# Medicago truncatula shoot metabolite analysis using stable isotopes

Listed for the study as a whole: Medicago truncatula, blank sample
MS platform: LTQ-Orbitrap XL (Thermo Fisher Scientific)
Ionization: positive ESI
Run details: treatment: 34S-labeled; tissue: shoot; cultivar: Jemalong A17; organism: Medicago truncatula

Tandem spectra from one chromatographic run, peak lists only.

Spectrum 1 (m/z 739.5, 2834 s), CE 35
597.5 100
598.5 12

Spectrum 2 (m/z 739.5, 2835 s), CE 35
597.5 100
598.5 14

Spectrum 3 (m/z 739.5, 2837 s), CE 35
597.5 100
598.6 11

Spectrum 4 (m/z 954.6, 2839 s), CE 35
613.6 100
697.4 24
911.3 21
936.9 16
912.7 16
595.7 13
659.5 8
675.0 7
676.5 7
868.5 7
894.8 7
693.5 7
489.4 6
401.5 6
909.6 6
497.5 5
616.0 5
771.6 5

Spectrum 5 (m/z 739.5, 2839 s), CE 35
597.5 100
598.5 11

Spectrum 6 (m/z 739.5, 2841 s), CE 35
597.5 100
598.5 11

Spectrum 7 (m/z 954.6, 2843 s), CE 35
613.5 100
911.6 28
698.4 17
935.6 13
675.4 12
912.4 11
595.8 11
333.3 8
659.5 8
893.7 7
501.3 7
937.9 7
521.4 6
347.3 6
936.6 6
543.6 6
824.5 5
405.2 5

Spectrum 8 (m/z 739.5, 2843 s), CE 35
597.5 100
598.5 14

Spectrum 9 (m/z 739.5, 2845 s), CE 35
597.5 100
598.6 11

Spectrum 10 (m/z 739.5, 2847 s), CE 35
597.5 100
598.5 13

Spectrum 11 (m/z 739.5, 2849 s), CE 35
597.5 100
598.5 12

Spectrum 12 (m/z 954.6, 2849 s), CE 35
613.6 100
911.3 43
595.5 33
698.4 31
872.9 27
937.7 25
675.0 25
697.1 22
659.5 17
912.8 16
529.4 16
935.6 15
697.8 14
806.5 11
768.5 10
912.2 10
854.2 10
757.2 10

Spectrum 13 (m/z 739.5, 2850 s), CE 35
597.5 100
598.5 15
596.9 7

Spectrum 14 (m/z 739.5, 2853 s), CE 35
597.5 100
598.5 13

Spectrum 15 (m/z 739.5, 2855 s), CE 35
597.5 100
598.5 13

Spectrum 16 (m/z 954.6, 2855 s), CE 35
613.6 100
697.5 96
912.7 48
676.6 42
698.5 33
675.3 30
873.2 29
895.5 25
660.5 24
912.0 23
896.5 22
823.4 21
671.5 21
935.1 21
633.2 21
869.5 20
936.5 19
682.0 19

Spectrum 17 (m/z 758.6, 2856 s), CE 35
739.5 100
740.5 58
496.5 42
502.5 38
721.6 30
615.8 25
722.8 20
461.5 19
351.3 18
405.6 17
703.6 17
697.5 15
478.9 14
614.8 14
462.5 14
479.6 13
704.6 13
370.4 12

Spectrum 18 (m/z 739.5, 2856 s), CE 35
597.5 100
598.5 13

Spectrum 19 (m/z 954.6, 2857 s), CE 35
697.7 100
613.7 72
659.6 64
935.9 35
675.4 29
923.6 26
911.3 26
792.0 25
612.9 21
634.4 20
626.4 18
633.2 17
912.5 17
681.3 17
696.9 17
936.6 15
743.9 14
347.5 14

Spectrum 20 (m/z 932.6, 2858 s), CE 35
655.5 100
681.5 80
591.3 70
870.8 57
573.7 46
335.4 42
871.9 41
869.9 34
313.3 30
783.7 27
900.4 24
519.4 21
913.4 21
683.3 17
785.6 17
752.6 17
499.8 17
735.3 15

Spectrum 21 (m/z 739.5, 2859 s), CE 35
597.5 100
598.5 12

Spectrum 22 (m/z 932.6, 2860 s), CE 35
681.6 100
591.2 56
870.7 46
914.6 43
871.8 40
913.4 31
621.9 28
573.4 28
655.4 27
654.5 25
896.9 22
622.6 21
563.6 20
716.2 19
653.6 16
603.3 16
519.4 14
932.8 13

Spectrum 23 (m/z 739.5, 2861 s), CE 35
597.5 100
598.5 12

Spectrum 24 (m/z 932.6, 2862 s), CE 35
591.5 100
870.7 64
913.7 53
655.4 42
621.7 41
681.5 35
573.5 30
869.9 30
838.5 28
590.9 28
869.1 27
313.6 22
914.9 20
577.5 19
317.2 18
602.5 15
493.3 14
842.8 14

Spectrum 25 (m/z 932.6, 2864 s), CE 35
655.5 100
681.4 75
869.8 58
915.2 58
573.7 52
913.7 52
872.1 50
591.1 49
874.8 45
897.3 40
335.4 36
313.5 33
654.2 32
870.7 29
888.6 24
519.5 24
885.4 23
752.1 20

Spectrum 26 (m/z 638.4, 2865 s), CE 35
497.5 100
241.3 9

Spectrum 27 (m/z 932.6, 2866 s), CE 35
573.7 100
591.6 98
870.6 89
914.8 61
590.8 55
771.6 49
913.5 48
681.5 46
871.9 43
897.0 42
313.4 40
655.5 37
335.3 36
869.9 36
604.6 34
875.2 28
915.7 26
904.6 24

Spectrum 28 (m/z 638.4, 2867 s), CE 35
497.5 100
241.2 9

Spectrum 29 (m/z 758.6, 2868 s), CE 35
739.8 100
496.4 56
478.4 52
502.7 46
738.7 46
723.1 43
617.0 38
443.4 35
479.3 35
615.6 30
721.7 26
441.5 20
665.8 19
699.8 18
403.1 16
663.3 14
703.7 14
409.5 14

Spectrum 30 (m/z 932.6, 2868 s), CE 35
871.8 100
591.3 81
913.5 79
870.5 78
681.5 75
655.4 65
654.4 58
914.6 53
573.5 48
726.6 37
888.8 35
875.5 35
335.4 34
876.7 33
771.6 30
637.4 29
452.4 27
313.5 27

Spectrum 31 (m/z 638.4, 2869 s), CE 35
497.5 100
241.2 9

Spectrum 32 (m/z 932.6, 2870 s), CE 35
913.7 100
871.8 82
573.6 68
870.9 62
653.0 59
681.6 58
904.6 53
591.3 50
660.6 45
335.3 43
655.1 41
313.5 39
872.5 38
663.4 35
638.6 33
914.9 30
541.7 29
717.6 28

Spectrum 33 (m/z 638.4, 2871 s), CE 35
497.4 100
241.2 8

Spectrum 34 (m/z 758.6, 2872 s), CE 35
740.7 100
721.7 97
739.4 94
496.4 77
738.5 74
478.5 67
703.7 55
502.7 53
615.6 42
599.3 41
741.4 30
618.7 30
617.5 29
503.6 28
476.4 28
423.4 27
568.8 26
475.6 24

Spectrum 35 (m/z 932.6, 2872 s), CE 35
681.6 100
591.5 83
869.9 69
914.7 57
913.7 56
870.9 52
872.9 46
653.4 43
655.4 34
677.2 31
603.2 25
479.0 24
899.9 24
637.6 21
702.4 21
843.8 20
800.5 20
573.6 18

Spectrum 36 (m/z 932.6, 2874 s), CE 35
591.4 100
335.5 74
870.8 72
869.6 70
703.1 59
872.0 55
573.4 51
802.1 51
914.9 47
653.5 41
642.9 39
603.7 39
897.5 38
820.5 37
590.7 37
508.4 36
655.5 36
683.2 34

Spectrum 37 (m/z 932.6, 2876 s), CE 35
871.8 100
591.3 75
870.9 57
573.6 42
655.5 31
903.6 19
593.4 18
869.7 18
914.6 17
913.6 17
896.5 12
852.7 12
659.4 11
681.4 11
493.4 10
625.3 10
636.2 10
788.6 10

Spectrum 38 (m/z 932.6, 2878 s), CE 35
870.8 100
591.3 68
914.4 31
869.7 30
681.5 29
659.6 28
871.9 26
655.5 25
793.6 25
578.4 22
601.1 22
675.4 21
572.6 18
456.9 18
915.1 18
759.8 18
789.9 18
575.3 18

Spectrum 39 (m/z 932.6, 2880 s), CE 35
591.3 100
871.8 75
655.3 68
870.7 63
681.5 46
869.8 44
573.5 37
769.6 31
335.4 28
602.7 27
813.9 23
914.2 21
872.8 20
781.8 20
913.6 19
688.5 19
683.5 18
914.8 18

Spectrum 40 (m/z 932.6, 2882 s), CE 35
591.4 100
870.9 75
573.4 39
872.0 31
913.7 30
681.6 18
655.5 17
914.6 17
574.2 16
727.2 16
887.3 15
900.8 15
623.4 12
653.4 12
869.9 12
873.7 12
781.8 11
694.5 10

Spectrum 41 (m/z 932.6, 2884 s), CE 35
872.0 100
591.5 82
870.0 35
573.6 32
637.5 31
871.3 29
915.0 26
655.6 18
577.8 17
566.4 17
335.3 17
654.6 16
913.8 16
890.2 15
704.6 14
653.2 14
659.2 13
785.7 13

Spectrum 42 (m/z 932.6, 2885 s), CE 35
655.3 100
915.8 90
915.0 75
870.8 68
872.9 63
771.7 49
871.9 46
592.5 43
901.0 35
903.8 31
681.4 31
609.6 31
889.6 28
733.4 26
702.2 25
650.8 21
313.4 21
792.1 21

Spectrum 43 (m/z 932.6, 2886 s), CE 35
591.5 100
913.7 78
870.9 72
871.9 40
870.0 38
604.5 33
899.3 31
653.2 29
573.5 27
313.4 24
914.7 21
626.3 19
752.1 19
681.2 19
655.5 17
755.6 15
670.5 15
845.7 15

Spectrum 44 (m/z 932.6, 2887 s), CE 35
655.5 100
871.8 78
915.6 54
872.8 39
681.5 29
735.9 23
591.7 23
914.7 23
591.0 19
900.6 17
335.3 14
583.3 13
772.6 13
874.0 12
682.1 12
757.4 12
844.0 11
609.5 11

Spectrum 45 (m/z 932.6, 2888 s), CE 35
869.8 100
870.7 85
871.9 64
591.5 57
573.5 38
681.5 27
771.6 25
753.4 25
654.0 24
914.6 23
623.9 22
841.9 22
699.8 20
577.6 19
770.7 19
640.8 18
335.1 17
913.6 17

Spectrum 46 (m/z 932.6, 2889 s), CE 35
655.4 100
870.7 83
915.6 33
901.6 29
872.9 29
899.7 28
638.7 23
573.5 23
897.4 22
871.9 21
753.5 18
771.2 16
875.7 15
539.6 15
592.6 14
636.8 14
487.4 13
576.6 13

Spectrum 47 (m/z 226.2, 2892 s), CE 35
170.1 100
134.1 48
226.2 26
149.1 11
92.0 7
211.3 6
148.1 4

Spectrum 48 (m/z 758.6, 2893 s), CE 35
496.5 100
740.7 59
502.7 56
478.5 35
739.2 31
575.5 29
479.5 29
352.6 26
722.8 20
683.6 20
387.1 19
660.4 16
501.8 15
615.6 15
721.9 14
716.4 14
305.1 13
530.6 13

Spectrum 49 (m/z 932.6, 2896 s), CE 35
591.3 100
655.4 37
914.9 29
872.9 29
335.4 27
573.5 26
872.0 22
592.4 20
870.8 20
313.4 19
915.8 17
843.7 17
901.6 14
473.6 13
681.4 13
654.1 12
623.0 9
753.2 8

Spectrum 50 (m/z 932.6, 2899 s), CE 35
655.3 100
871.8 74
591.4 60
914.9 41
901.7 33
657.8 29
573.6 27
870.7 24
639.7 23
313.3 19
637.3 18
872.7 16
682.8 15
915.9 14
653.7 13
594.3 12
681.5 11
523.3 11

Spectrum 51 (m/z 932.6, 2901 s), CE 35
655.4 100
591.3 63
871.8 58
914.9 33
872.9 28
654.5 25
335.4 22
592.3 21
870.8 17
574.9 17
677.3 16
915.5 16
618.3 15
771.6 14
381.4 14
501.4 14
899.7 13
901.7 13

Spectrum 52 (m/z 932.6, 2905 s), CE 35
915.9 100
655.4 59
681.5 46
901.7 43
872.0 41
914.8 32
870.2 31
873.0 27
592.4 25
603.6 23
638.4 22
871.1 22
701.4 20
517.7 19
813.8 18
905.7 17
900.0 17
684.8 16

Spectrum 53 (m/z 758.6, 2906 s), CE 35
502.7 100
740.5 96
496.5 80
617.5 80
600.6 69
739.6 67
478.5 54
616.5 23
575.5 22
435.3 20
615.3 20
711.8 20
253.2 19
627.3 19
659.6 19
428.9 19
739.0 18
699.0 18

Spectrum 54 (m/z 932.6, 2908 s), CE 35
655.3 100
915.4 59
870.8 57
871.8 54
605.5 41
872.8 35
623.1 34
591.3 32
873.9 25
639.7 20
681.8 19
735.8 18
351.4 17
554.8 17
906.0 17
801.2 17
543.6 17
603.7 16

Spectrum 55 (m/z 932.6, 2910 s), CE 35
870.8 100
591.4 80
313.4 33
869.6 31
914.9 30
871.9 29
573.6 25
898.4 23
681.7 17
634.5 15
676.5 15
748.2 14
903.8 13
628.9 13
335.3 13
801.4 13
640.4 12
515.5 12

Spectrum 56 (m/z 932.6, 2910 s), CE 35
655.3 100
591.4 79
871.7 60
870.7 57
681.5 55
915.7 51
873.8 45
914.7 38
872.9 36
603.5 31
607.4 30
745.4 24
605.3 20
916.7 20
592.9 20
623.8 20
574.5 19
518.3 19

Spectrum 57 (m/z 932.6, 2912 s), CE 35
591.3 100
869.8 77
871.7 74
870.9 73
913.6 48
335.4 39
573.6 31
313.3 25
606.4 23
914.9 23
842.9 21
681.5 20
603.4 19
738.0 17
752.7 16
675.3 16
739.5 15
914.3 14

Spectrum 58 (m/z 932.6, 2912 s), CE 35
871.8 100
870.7 52
873.1 40
915.7 30
655.5 24
681.6 21
899.9 21
914.5 20
603.6 15
623.4 15
691.1 12
843.2 10
365.2 10
900.9 9
413.0 9
591.6 8
817.5 8
897.6 7

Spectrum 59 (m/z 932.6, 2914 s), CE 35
591.5 100
870.8 98
869.8 66
913.7 55
871.8 48
573.4 43
872.7 36
681.5 33
590.8 29
914.6 28
313.4 23
638.5 21
653.1 21
637.7 19
337.4 18
858.5 17
881.5 16
868.2 16

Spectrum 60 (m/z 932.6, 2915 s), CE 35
655.5 100
870.8 85
915.2 80
871.8 76
872.8 57
681.5 38
901.6 37
605.4 36
915.8 29
606.7 29
578.5 28
873.6 23
591.4 23
889.6 18
735.5 18
551.4 16
546.3 16
887.6 15

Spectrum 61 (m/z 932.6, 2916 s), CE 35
869.8 100
870.8 58
591.4 54
913.9 46
675.6 46
898.7 35
573.5 25
638.5 21
335.3 21
653.4 19
637.7 19
871.7 18
603.5 15
715.5 15
769.8 14
841.0 14
681.7 14
915.7 13

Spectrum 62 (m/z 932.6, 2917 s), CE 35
871.9 100
655.0 71
872.8 46
871.0 44
915.7 37
655.7 30
501.5 25
873.6 23
681.6 22
914.7 18
578.6 17
605.5 15
633.3 14
902.8 14
591.5 13
842.6 13
622.5 12
682.6 12

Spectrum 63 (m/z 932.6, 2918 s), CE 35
591.3 100
870.7 72
871.8 65
653.4 57
869.8 45
573.5 39
681.4 35
655.4 32
914.1 29
335.4 22
873.2 19
858.2 19
660.8 18
676.3 17
484.7 17
782.6 17
914.9 16
900.9 16

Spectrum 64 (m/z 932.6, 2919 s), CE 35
655.4 100
870.8 69
681.6 58
871.9 54
901.7 39
623.4 27
915.7 23
873.1 21
591.6 21
611.6 20
656.5 17
577.7 15
638.6 14
786.9 13
837.6 13
905.9 13
914.7 12
574.3 12

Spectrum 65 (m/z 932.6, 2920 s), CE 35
870.7 100
871.7 57
869.8 56
914.6 50
591.2 48
913.6 35
654.2 24
900.0 24
531.4 24
846.3 24
573.4 23
828.5 22
873.2 21
640.3 21
471.4 20
653.1 20
839.5 19
591.8 19

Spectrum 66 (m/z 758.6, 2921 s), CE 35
740.9 100
496.4 96
739.9 80
519.5 78
481.4 69
739.0 58
502.7 50
741.6 44
616.6 40
479.6 35
272.4 34
502.0 33
723.3 32
497.5 31
451.3 30
615.5 28
722.5 28
478.4 28

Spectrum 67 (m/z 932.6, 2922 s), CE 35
870.8 100
591.4 70
871.7 70
872.5 49
913.7 47
681.4 44
653.2 39
655.7 35
654.4 33
901.0 31
573.4 31
914.6 30
637.5 23
639.4 22
869.7 21
683.7 18
904.8 17
372.4 17

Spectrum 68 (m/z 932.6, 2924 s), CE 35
591.4 100
869.7 87
913.7 80
870.7 73
871.8 50
313.5 44
573.6 30
914.8 30
897.4 28
899.7 26
654.4 26
896.6 24
735.4 19
648.6 19
900.7 18
718.7 18
612.6 17
317.3 17

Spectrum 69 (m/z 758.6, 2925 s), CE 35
740.3 100
741.6 100
723.5 95
739.1 90
478.7 90
502.5 88
616.9 86
496.4 69
481.2 65
599.3 57
615.6 51
722.5 49
399.3 44
519.3 44
661.7 40
521.8 39
461.5 36
679.6 35

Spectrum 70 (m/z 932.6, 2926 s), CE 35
871.0 100
913.7 62
681.4 54
914.8 39
870.1 38
655.6 37
872.1 36
653.4 34
591.3 31
899.6 27
636.3 22
335.5 21
499.9 20
621.0 19
605.3 17
675.4 15
684.9 13
579.6 13

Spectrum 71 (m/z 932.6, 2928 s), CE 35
869.9 100
870.9 75
681.5 53
591.4 53
871.8 44
915.1 38
914.4 36
913.4 31
602.6 30
655.5 30
661.4 25
897.5 23
623.3 19
872.9 18
653.5 16
296.2 16
734.4 14
620.9 14

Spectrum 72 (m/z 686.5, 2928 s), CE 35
668.5 100
667.7 34
430.5 13
429.0 11
506.3 11
587.4 10
489.5 10
623.5 7
342.6 6
669.6 5
391.2 5
419.2 5
650.8 5
543.4 4
633.6 4
612.4 4
431.3 4
365.5 4

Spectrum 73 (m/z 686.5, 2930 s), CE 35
668.5 100
667.8 30
489.3 15
431.2 12
341.3 8
669.3 7
651.0 6
625.6 6
430.2 6
343.0 6
649.5 6
640.6 5
506.5 5
429.1 5
407.4 4
588.7 4
524.2 3
545.5 3

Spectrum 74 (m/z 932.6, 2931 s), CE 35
897.5 100
870.1 99
870.9 93
681.5 89
591.4 75
913.9 67
655.5 67
871.9 67
914.7 58
602.4 43
573.7 39
653.3 36
575.9 33
639.4 29
900.7 27
903.9 26
622.6 26
637.4 24
